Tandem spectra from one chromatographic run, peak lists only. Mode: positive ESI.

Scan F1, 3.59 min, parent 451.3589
TALL	60.0844,59.0632
MEDIUM	433.3663,392.2822,368.2210,368.1965,150.0240,60.0665
SHORT	149.0289,121.1033,84.0827

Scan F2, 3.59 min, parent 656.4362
TALL	656.4299
MEDIUM	639.3153,639.2925,266.1724,88.1119
SHORT	639.3515,639.3387,596.3961,596.3729,593.4094,583.2476,582.2517,527.1766,339.0305

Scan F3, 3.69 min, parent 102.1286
TALL	102.1290,60.0479
MEDIUM	60.0844
SHORT	58.0687

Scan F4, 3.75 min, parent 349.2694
TALL	349.2685
MEDIUM	332.3259
SHORT	332.0118,331.9467,314.9299,296.9049,266.1174,265.1683,262.1518,254.9002,229.0065,149.0217,112.0752,88.1144

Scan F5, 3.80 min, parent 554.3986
TALL	537.3787,403.3058,385.2953
MEDIUM	129.0557
SHORT	519.4130,519.3655,518.4712,501.4491,367.2869,239.2363,165.0763,147.0641,69.0354

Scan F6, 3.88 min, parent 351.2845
TALL	351.2865
SHORT	333.3159,309.1920,309.1506,268.1552,250.1227,209.1577,197.1289,196.1443,167.1186,155.0791,127.0886,88.1139,84.0809

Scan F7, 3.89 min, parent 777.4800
TALL	777.4803,648.3233,219.1733
MEDIUM	742.4365,704.3868,524.2742,179.1060
SHORT	686.3735,630.3058,616.1747,592.2612,468.2084,217.1567,163.1120

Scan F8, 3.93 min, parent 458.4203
TALL	458.4204,88.1133
MEDIUM	441.3474,398.2975
SHORT	381.2997,353.3386

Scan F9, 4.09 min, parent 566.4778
TALL	566.4695,369.3503
MEDIUM	88.1129

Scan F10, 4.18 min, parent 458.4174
TALL	458.4182,398.2936,88.1137
SHORT	441.3924,423.3908,405.3897,397.2903,286.1657,174.0421

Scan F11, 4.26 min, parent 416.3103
TALL	416.3151,343.2288,287.1641,135.0806
MEDIUM	249.1842,193.1216,191.1431,88.1137
SHORT	399.3487,399.2486,247.2041,147.1191,107.0534,107.0466

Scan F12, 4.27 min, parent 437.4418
TALL	437.4443,392.2878,88.1137
MEDIUM	350.3442,167.0349,150.0262,149.0239
SHORT	420.3157,419.3865,391.2827,354.2316,280.1626,210.1836,168.0384

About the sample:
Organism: Homo sapiens
Sample: clinical group: scleroderma, low risk of PAH; treatment: peak exercise; method: reversed-phase LC-MS, positive mode, QTOF; material: plasma
Project: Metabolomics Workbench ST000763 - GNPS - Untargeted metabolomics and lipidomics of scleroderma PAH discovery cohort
